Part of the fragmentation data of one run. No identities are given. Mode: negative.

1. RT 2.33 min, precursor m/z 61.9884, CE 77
very strong [> 70 %]: m/z 61.9885
weak [≤ 10 %]: m/z 45.9935

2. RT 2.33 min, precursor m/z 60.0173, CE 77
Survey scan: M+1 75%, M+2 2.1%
very strong [> 70 %]: m/z 60.0173

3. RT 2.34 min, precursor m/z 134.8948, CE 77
very strong [> 70 %]: m/z 92.0255 134.8947
medium [10–30 %]: m/z 65.0148 99.9259
weak [≤ 10 %]: m/z 66.0098 108.0402

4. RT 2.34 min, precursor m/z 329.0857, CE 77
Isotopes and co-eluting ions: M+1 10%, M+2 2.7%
very strong [> 70 %]: m/z 56.2930 72.5967 89.9512 148.5361 171.1909

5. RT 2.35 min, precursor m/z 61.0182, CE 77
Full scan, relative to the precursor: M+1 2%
very strong [> 70 %]: m/z 61.0182

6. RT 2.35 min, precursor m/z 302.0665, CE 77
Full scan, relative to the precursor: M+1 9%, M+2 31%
very strong [> 70 %]: m/z 59.4188 77.6958 116.7384 140.7622 146.4855 148.0629 155.7645 272.8140

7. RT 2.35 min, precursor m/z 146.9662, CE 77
very strong [> 70 %]: m/z 61.9885

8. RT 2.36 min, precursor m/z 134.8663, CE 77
very strong [> 70 %]: m/z 134.8657
medium [10–30 %]: m/z 92.0255
weak [≤ 10 %]: m/z 49.0459 65.0147 66.0101 99.9259 108.0400

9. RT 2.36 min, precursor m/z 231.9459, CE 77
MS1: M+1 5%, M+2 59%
very strong [> 70 %]: m/z 134.0475
strong [30–70 %]: m/z 231.9443
weak [≤ 10 %]: m/z 58.8424 67.2285 84.5065 102.2767

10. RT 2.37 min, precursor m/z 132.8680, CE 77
very strong [> 70 %]: m/z 132.8681
weak [≤ 10 %]: m/z 98.2562

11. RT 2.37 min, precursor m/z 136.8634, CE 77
very strong [> 70 %]: m/z 136.8630
weak [≤ 10 %]: m/z 99.9261

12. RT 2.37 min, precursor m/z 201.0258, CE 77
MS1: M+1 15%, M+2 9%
very strong [> 70 %]: m/z 59.0140
weak [≤ 10 %]: m/z 58.1176 65.8165 112.9502 117.3433 131.1713

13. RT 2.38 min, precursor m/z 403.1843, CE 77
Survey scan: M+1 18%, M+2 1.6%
very strong [> 70 %]: m/z 61.9885
strong [30–70 %]: m/z 340.1895
medium [10–30 %]: m/z 116.0726 130.0876 235.0117

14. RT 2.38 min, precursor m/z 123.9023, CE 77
very strong [> 70 %]: m/z 123.9024
weak [≤ 10 %]: m/z 46.6149 56.0935 65.8689 99.8982

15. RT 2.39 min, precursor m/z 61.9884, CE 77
very strong [> 70 %]: m/z 61.9885
weak [≤ 10 %]: m/z 45.9935

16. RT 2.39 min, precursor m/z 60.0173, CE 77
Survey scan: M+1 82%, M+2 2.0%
very strong [> 70 %]: m/z 60.0173

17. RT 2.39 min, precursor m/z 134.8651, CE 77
very strong [> 70 %]: m/z 134.8656
medium [10–30 %]: m/z 92.0255
weak [≤ 10 %]: m/z 65.0146 66.0097 99.9260

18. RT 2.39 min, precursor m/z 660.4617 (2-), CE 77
very strong [> 70 %]: m/z 253.2174
strong [30–70 %]: m/z 227.2016
medium [10–30 %]: m/z 225.1859
weak [≤ 10 %]: m/z 140.0118 196.0384 199.1709 255.2329 281.2492 424.2468

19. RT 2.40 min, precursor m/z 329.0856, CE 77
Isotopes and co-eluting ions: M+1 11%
very strong [> 70 %]: m/z 61.9886
strong [30–70 %]: m/z 53.3988 53.5011 63.1243 66.9198 70.2976 85.7893 187.5504 194.7507

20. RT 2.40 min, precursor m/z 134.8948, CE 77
very strong [> 70 %]: m/z 92.0256 134.8947
medium [10–30 %]: m/z 65.0147 99.9260
weak [≤ 10 %]: m/z 66.0099

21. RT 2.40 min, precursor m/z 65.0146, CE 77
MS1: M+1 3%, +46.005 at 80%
very strong [> 70 %]: m/z 65.0146
weak [≤ 10 %]: m/z 43.3341

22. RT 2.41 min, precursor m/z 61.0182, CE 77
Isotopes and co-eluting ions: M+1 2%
very strong [> 70 %]: m/z 61.0182

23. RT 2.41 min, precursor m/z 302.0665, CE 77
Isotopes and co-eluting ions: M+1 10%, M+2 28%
very strong [> 70 %]: m/z 52.5828 60.6925 60.9473 76.2495 89.2141 120.4651 132.1644 151.6883

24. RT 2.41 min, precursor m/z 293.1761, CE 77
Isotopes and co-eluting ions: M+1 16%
very strong [> 70 %]: m/z 221.1550
strong [30–70 %]: m/z 220.1474 236.1057
weak [≤ 10 %]: m/z 71.0141 96.9603 192.1170 274.8821

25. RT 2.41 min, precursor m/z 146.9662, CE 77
very strong [> 70 %]: m/z 61.9885
weak [≤ 10 %]: m/z 45.9937

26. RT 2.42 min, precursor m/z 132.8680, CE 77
very strong [> 70 %]: m/z 132.8681
weak [≤ 10 %]: m/z 49.0472 92.1305 100.0080

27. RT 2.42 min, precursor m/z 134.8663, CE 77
very strong [> 70 %]: m/z 134.8657
strong [30–70 %]: m/z 92.0256
weak [≤ 10 %]: m/z 65.0145 66.0098 99.9262

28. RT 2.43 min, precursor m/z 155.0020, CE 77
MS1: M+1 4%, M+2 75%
very strong [> 70 %]: m/z 104.3761

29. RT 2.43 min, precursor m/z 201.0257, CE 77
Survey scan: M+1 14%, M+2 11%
very strong [> 70 %]: m/z 59.0140
weak [≤ 10 %]: m/z 70.0584 95.8588

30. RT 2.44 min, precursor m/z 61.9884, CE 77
very strong [> 70 %]: m/z 61.9885
weak [≤ 10 %]: m/z 45.9935

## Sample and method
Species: Escherichia coli
MS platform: Thermo Orbitrap Exploris 240
Preparation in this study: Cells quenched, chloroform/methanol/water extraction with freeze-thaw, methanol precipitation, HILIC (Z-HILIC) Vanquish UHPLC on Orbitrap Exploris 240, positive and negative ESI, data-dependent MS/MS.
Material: bacterial cell pellet
Time: 0 h
Treatment: untreated growth control
Strain: clinical isolate
Project: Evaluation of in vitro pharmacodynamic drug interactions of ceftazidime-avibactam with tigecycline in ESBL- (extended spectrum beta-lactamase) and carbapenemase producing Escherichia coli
